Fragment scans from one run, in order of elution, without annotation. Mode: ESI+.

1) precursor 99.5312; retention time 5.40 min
79.0188: 44
80.9919: 37
88.0237: 100
97.0275: 26

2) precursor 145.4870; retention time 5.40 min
103.9556: 35
121.9666: 68
123.9657: 47
124.9725: 100
129.0162: 51
133.9761: 77
134.1631: 31

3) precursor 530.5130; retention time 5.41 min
81.0295: 16
131.0824: 19
149.0594: 16
150.9707: 19
161.1170: 30
205.1482: 17
207.0526: 16
233.0713: 16
254.1410: 19
281.0706: 22
351.1923: 16
361.2449: 18
432.4783: 18
433.9396: 16
452.1357: 30
498.4793: 22
507.5027: 100
510.5097: 18

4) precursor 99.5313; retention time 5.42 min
79.0165: 65
79.0316: 100
88.1145: 7
97.0310: 84

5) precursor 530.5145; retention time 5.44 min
111.9787: 27
147.0941: 33
253.8927: 30
300.1949: 29
311.1829: 30
341.9352: 34
361.8249: 31
372.8073: 30
385.7531: 29
417.8522: 33
428.3323: 28
435.8473: 27
455.4943: 28
498.4956: 100
506.1091: 28
507.4886: 53
508.4991: 29
512.7598: 29

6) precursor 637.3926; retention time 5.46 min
103.0729: 7
134.0867: 4
175.1261: 5
191.1290: 4
232.9449: 5
265.0952: 5
325.0334: 4
362.2362: 4
393.1466: 5
442.9154: 5
590.0696: 6
611.9390: 5
619.3691: 5
634.3857: 5
634.4486: 6
634.9004: 14
635.3828: 14
637.3955: 100

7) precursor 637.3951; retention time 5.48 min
118.0947: 6
133.0841: 6
137.0608: 6
181.0851: 6
193.0892: 7
249.1709: 6
273.1264: 8
398.8542: 6
500.1288: 6
552.8444: 6
575.7288: 7
601.3732: 7
614.0243: 6
634.3828: 9
634.9108: 13
635.0400: 6
635.3329: 7
637.3926: 100

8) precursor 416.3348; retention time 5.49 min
133.0633: 9
171.1373: 88
172.1428: 12
177.1241: 7
214.7590: 5
219.0906: 5
224.1143: 5
293.8613: 5
315.8549: 7
328.9648: 5
344.8180: 7
368.8741: 5
373.8475: 6
386.8872: 8
390.1822: 5
396.8811: 12
406.2260: 5
416.3364: 100

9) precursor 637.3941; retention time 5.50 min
103.0757: 11
214.0744: 9
232.0944: 8
250.8689: 7
267.1818: 8
329.8547: 7
340.3190: 8
355.9251: 7
417.0757: 7
433.8403: 11
447.2368: 9
471.3386: 7
563.3411: 7
600.9375: 8
630.2696: 8
635.3245: 11
635.4080: 16
637.3953: 100

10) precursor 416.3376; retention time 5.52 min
149.0836: 7
170.0205: 6
171.1376: 100
171.1688: 7
218.8630: 7
258.8667: 7
276.1505: 8
295.1953: 8
314.8351: 8
315.8643: 8
316.8940: 7
329.8793: 7
346.8724: 8
355.2728: 9
368.8712: 7
390.0811: 9
400.3707: 6
416.3354: 79

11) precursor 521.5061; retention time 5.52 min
173.0979: 12
185.0486: 9
249.1438: 9
351.8877: 14
358.8342: 10
395.4785: 10
410.3106: 10
442.4850: 9
453.9516: 15
473.8076: 10
478.0143: 11
490.4872: 9
498.5034: 34
499.9915: 12
507.4988: 100
507.9985: 38
516.4946: 32
518.9962: 10

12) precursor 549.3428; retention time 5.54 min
147.1012: 12
174.1057: 8
202.1213: 9
238.1485: 8
269.1451: 7
362.8537: 8
367.2125: 7
388.8762: 8
391.2491: 8
402.2190: 9
437.2921: 8
451.2438: 8
484.1129: 12
490.9225: 8
501.8478: 9
547.3286: 10
547.8395: 8
549.3448: 100

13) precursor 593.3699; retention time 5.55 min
103.0747: 41
117.0905: 18
127.0803: 23
147.0986: 16
159.1779: 14
184.1323: 21
200.9759: 14
244.1341: 14
294.3632: 15
296.3697: 18
319.1725: 14
371.9066: 15
390.3705: 28
418.9060: 14
448.3120: 20
590.3501: 18
591.3841: 21
593.3655: 100

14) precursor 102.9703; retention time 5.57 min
84.9597: 100
85.0545: 5
88.0223: 20
97.0283: 35

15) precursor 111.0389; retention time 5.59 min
79.0159: 41
88.0229: 100
97.0283: 39
100.0305: 7

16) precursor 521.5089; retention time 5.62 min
133.0842: 14
184.0744: 10
223.1318: 10
229.0844: 10
293.0533: 12
295.8698: 11
389.1841: 10
406.1963: 17
417.7722: 13
454.9294: 14
490.4658: 10
498.4909: 48
498.6513: 10
498.9870: 14
507.4977: 100
508.0130: 12
510.0835: 11
519.3193: 14

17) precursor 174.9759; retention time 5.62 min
113.0820: 2
125.9753: 10
138.9607: 2
139.9747: 12
156.9620: 34
158.9688: 10
163.9399: 13
174.9763: 100

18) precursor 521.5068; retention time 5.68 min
104.1092: 40
175.1548: 23
184.0737: 78
248.9256: 29
310.9213: 40
320.9176: 27
321.9376: 23
346.8789: 40
404.4861: 21
480.4856: 42
489.4506: 22
498.9818: 40
499.0227: 21
504.7208: 26
506.8222: 26
507.4987: 100
508.0043: 73
519.1569: 22

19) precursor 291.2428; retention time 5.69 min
81.0680: 13
101.0593: 12
109.1009: 21
124.1111: 10
149.1461: 19
161.1399: 11
171.0395: 15
175.1471: 15
202.9555: 14
215.1797: 10
231.2137: 15
238.9193: 16
239.9366: 10
263.9208: 13
266.9600: 11
269.9236: 12
289.1654: 12
291.2448: 100

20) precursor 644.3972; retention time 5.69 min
103.0733: 18
159.0670: 9
175.1028: 9
186.0885: 8
255.1648: 9
343.2176: 10
392.2736: 9
428.3748: 13
429.3230: 9
441.1183: 11
527.0655: 10
533.7556: 9
543.7379: 8
550.3619: 9
609.7797: 12
641.9380: 9
642.3908: 12
644.4024: 100

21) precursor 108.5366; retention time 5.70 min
99.9535: 100
100.0303: 93
105.0100: 29

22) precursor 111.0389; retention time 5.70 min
79.0053: 40
79.0194: 100
87.0049: 74
88.0218: 11
98.9750: 30
100.0324: 50

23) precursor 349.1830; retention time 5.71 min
105.0696: 59
123.0797: 73
218.8972: 94
241.9442: 49
242.9465: 100
255.2218: 53
255.8415: 49
278.8706: 47
280.9270: 45
287.1359: 42
292.2192: 73
292.8480: 47
320.9037: 45
322.8733: 46
329.8826: 66
331.3789: 69
333.3943: 52
342.8807: 73

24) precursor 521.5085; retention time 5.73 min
104.1050: 22
225.1732: 19
237.1259: 21
239.1259: 20
247.0896: 20
351.9879: 15
391.9741: 18
454.9364: 17
455.9353: 15
458.8306: 22
460.2651: 17
468.7925: 18
480.0402: 19
496.2527: 17
498.4880: 45
503.7987: 15
507.4967: 100
510.8202: 17

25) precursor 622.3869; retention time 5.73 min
399.8565: 13
444.2765: 14
461.2099: 16
471.7841: 14
486.8696: 12
488.3473: 14
506.3069: 13
508.3149: 14
514.7156: 12
540.4436: 16
555.7664: 14
574.3296: 13
593.7576: 15
594.0927: 12
607.2701: 14
619.3690: 16
620.3806: 24
622.3910: 100

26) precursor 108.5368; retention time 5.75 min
79.0201: 100
87.0069: 38
96.0096: 48
107.0233: 60

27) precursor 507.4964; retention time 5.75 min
133.0855: 8
204.9962: 8
299.9244: 10
318.1437: 8
319.9226: 10
356.1423: 8
360.3590: 7
419.8340: 8
434.7700: 10
442.4766: 7
446.8582: 15
449.2517: 9
472.7921: 7
481.4894: 8
483.1645: 8
498.4879: 38
498.9817: 9
507.4987: 100

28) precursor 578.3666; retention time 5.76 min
161.1192: 11
191.1465: 15
296.8427: 13
359.8724: 12
368.8689: 18
389.8433: 14
405.8991: 13
437.2553: 12
458.8163: 12
461.8062: 12
482.8287: 14
496.3083: 12
517.2732: 12
529.7410: 14
562.1032: 19
576.3445: 18
576.3835: 12
578.3677: 100

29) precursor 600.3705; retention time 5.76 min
131.0855: 84
218.0487: 62
291.2314: 65
311.1125: 66
322.8860: 75
334.8136: 66
352.8786: 70
385.2674: 70
415.4931: 63
425.5042: 70
454.0042: 76
500.7425: 77
506.8900: 66
530.7176: 80
581.4775: 68
588.4909: 100
589.2665: 63
597.3353: 64

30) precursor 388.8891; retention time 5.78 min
244.9037: 40
266.1526: 44
284.8820: 62
296.2920: 53
296.8465: 40
302.9227: 48
314.8436: 39
321.3769: 37
322.3954: 47
334.8827: 41
339.3870: 43
346.6824: 49
368.8781: 100
370.8784: 48
372.3820: 56
373.2030: 68
386.8851: 59
388.8945: 86

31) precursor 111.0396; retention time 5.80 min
74.9758: 90
79.0153: 10
88.0207: 32
91.0024: 11
96.0089: 90
97.0315: 100

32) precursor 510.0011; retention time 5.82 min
212.9142: 16
227.0366: 16
238.9552: 23
248.9970: 21
287.0887: 15
395.4822: 20
405.0327: 15
409.8499: 19
429.6751: 16
434.7664: 21
451.5016: 26
478.4755: 16
498.4979: 100
498.9908: 18
502.8201: 19
504.2392: 15
507.5001: 72
508.0016: 42

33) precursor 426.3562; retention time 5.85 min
109.0650: 9
193.1983: 8
222.0425: 8
240.9777: 8
288.1969: 8
304.0786: 8
307.2611: 66
330.8428: 9
335.3383: 8
340.8911: 9
361.0079: 9
398.8352: 7
404.9839: 9
405.1555: 21
406.9791: 7
408.0044: 10
423.1660: 8
426.3564: 100

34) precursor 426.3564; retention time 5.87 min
95.0830: 5
108.0895: 6
136.1267: 7
262.1237: 7
264.1371: 6
291.1335: 5
299.0021: 5
307.2628: 70
308.2618: 9
321.2916: 5
326.8722: 7
334.1396: 7
343.8742: 9
405.1665: 7
406.1651: 7
423.1784: 7
424.1819: 6
426.3574: 100

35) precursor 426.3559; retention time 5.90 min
97.1026: 14
210.1497: 12
243.9548: 18
248.8713: 14
249.1746: 12
261.9138: 12
305.1667: 15
307.2588: 21
312.8397: 12
317.3485: 13
325.1699: 14
331.8928: 14
351.1399: 11
367.3124: 13
406.1673: 24
414.6525: 11
423.1624: 29
426.3579: 100

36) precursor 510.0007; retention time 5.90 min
126.0970: 13
161.1157: 12
247.9278: 15
259.9301: 14
316.1637: 11
404.4908: 23
425.1687: 11
434.4829: 11
451.4884: 17
462.9788: 15
464.0281: 14
472.7885: 13
481.2355: 12
490.8422: 12
498.4947: 45
499.1185: 12
507.4986: 100
507.9985: 13

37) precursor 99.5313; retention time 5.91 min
79.0158: 16
87.0012: 14
88.0235: 77
97.0295: 100
98.0266: 13

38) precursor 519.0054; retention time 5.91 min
89.0576: 14
245.9437: 11
287.0407: 11
320.9138: 12
386.9774: 14
402.8438: 12
451.4778: 12
458.3145: 11
484.0487: 11
489.4861: 11
498.4948: 41
499.8053: 11
503.4638: 11
507.4979: 100
509.9972: 17
516.5049: 16
517.3056: 13
519.0100: 13

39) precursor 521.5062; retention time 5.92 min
95.0114: 11
173.1180: 10
229.9532: 9
236.9597: 10
264.1668: 11
313.8737: 12
391.8060: 10
451.4973: 11
453.4892: 10
457.3279: 10
498.4945: 50
498.9922: 14
502.2114: 11
503.5900: 11
507.4960: 100
508.0044: 23
511.0290: 11
516.5054: 43

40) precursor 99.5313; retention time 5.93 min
79.0185: 21
87.0043: 17
88.0231: 94
88.9861: 4
91.0267: 14
96.9981: 17
97.0270: 100

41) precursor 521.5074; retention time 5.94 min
95.0130: 13
276.8551: 8
299.1639: 12
319.8376: 10
331.8917: 10
383.2815: 8
431.9424: 10
487.4834: 10
492.8336: 15
498.4895: 14
498.9990: 15
502.9895: 8
507.5024: 100
508.0003: 24
508.5044: 16
509.0630: 9
516.4984: 20
519.2961: 9

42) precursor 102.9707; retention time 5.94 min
81.0596: 7
84.9599: 100
88.0287: 21
89.8975: 4
102.9715: 13

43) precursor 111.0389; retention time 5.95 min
88.0207: 64
97.0084: 66
97.0274: 88
99.0149: 100
100.0312: 85

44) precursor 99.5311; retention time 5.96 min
78.9756: 13
79.0176: 23
88.0221: 82
97.0291: 100
98.0284: 11

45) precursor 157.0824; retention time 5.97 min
84.9579: 6
109.0986: 8
124.9756: 9
133.9776: 25
134.9758: 12
142.9827: 28
147.0254: 3
154.9892: 10
157.0834: 100

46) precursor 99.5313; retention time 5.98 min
79.0187: 40
88.0231: 100
93.0117: 3
97.0307: 21

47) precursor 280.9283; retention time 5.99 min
158.9220: 33
166.9324: 42
192.9872: 34
194.9039: 36
196.8904: 38
202.9465: 40
203.9155: 25
211.9576: 100
225.8849: 25
233.9123: 35
234.9041: 30
237.9250: 25
251.0833: 33
253.9024: 31
269.9147: 87
270.9100: 38
271.9194: 27
279.1579: 30

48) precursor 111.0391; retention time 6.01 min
79.0206: 49
88.0228: 100
91.0285: 45

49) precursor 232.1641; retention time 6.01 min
93.1219: 9
113.9631: 39
123.1055: 32
162.9953: 27
187.9023: 43
213.9231: 22
225.9629: 45
226.9728: 43
228.1790: 60
232.1633: 100

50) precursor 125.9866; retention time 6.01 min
84.9602: 100
88.9540: 25
102.9702: 50
108.9897: 26

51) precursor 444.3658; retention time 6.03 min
171.1378: 40
199.1691: 72
200.1724: 9
308.2024: 4
317.1953: 5
361.1745: 4
367.3717: 4
374.8405: 5
389.3545: 4
392.8119: 4
417.8647: 5
420.2295: 4
424.8291: 6
428.2871: 4
428.9615: 4
434.6717: 4
435.3342: 4
444.3679: 100

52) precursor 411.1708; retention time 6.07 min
138.0526: 16
184.9346: 18
243.1646: 28
269.1090: 19
283.0800: 16
287.1946: 15
305.1963: 30
310.3141: 16
331.2209: 43
332.2215: 34
334.8688: 18
335.8684: 19
366.8548: 16
374.8443: 25
386.8794: 16
393.1631: 33
409.3086: 17
411.1710: 100

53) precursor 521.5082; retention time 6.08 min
247.9296: 9
248.9147: 11
258.1844: 9
284.8615: 10
294.8416: 13
379.1430: 9
424.4666: 15
425.2285: 9
433.9361: 11
434.9220: 11
444.8494: 12
454.9348: 9
466.9101: 13
494.7849: 10
498.4963: 50
507.4952: 100
511.5284: 10
516.5035: 11

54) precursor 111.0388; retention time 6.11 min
88.0232: 100
90.9989: 6
100.0382: 38
102.0302: 34
107.8809: 8

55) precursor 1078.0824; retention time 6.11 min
157.0833: 100
377.2087: 9
397.1208: 7
627.6956: 9
659.2969: 13
668.6018: 11
697.3633: 9
769.1543: 7
774.3924: 7
852.3656: 9
864.1552: 10
903.1152: 7
929.0999: 16
937.5006: 9
963.4376: 13
1015.5489: 10
1021.0299: 10
1074.5854: 9

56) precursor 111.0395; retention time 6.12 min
81.5238: 30
90.5245: 46
91.0210: 7
98.5133: 23
99.5335: 100
99.8799: 6
108.5382: 22

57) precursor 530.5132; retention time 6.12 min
111.0856: 38
242.1128: 54
247.9326: 31
263.9151: 43
320.9007: 32
331.0566: 33
338.8904: 31
390.1957: 40
396.8544: 33
415.4761: 33
443.3560: 32
459.9117: 35
466.2710: 44
499.4863: 33
507.4988: 100
524.2916: 34
527.5900: 36
528.2958: 31

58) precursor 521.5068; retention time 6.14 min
166.0614: 20
262.9152: 29
268.9193: 26
277.0294: 24
311.9183: 31
342.9189: 29
404.7535: 22
433.9460: 22
457.7979: 20
498.4874: 62
499.1319: 20
503.7934: 22
507.4945: 100
507.9922: 40
508.0206: 24
513.2045: 20
519.5130: 29
519.8345: 32

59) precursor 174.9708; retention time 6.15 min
148.0471: 10
156.9632: 15
157.9375: 8
162.9698: 16
174.9723: 100

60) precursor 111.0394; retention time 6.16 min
79.0216: 91
88.0212: 11
91.0228: 9
97.0276: 100
99.0219: 10
108.9399: 6

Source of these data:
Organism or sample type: Homo sapiens
Mass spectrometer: maXis
Material: facial skin swab
Method: C18 reverse phase, ESI positive, maXis
Clinical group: healthy
Extract: ethanol-water 1:1
Study: Shiseido skin samples
Keywords: skin, beauty products
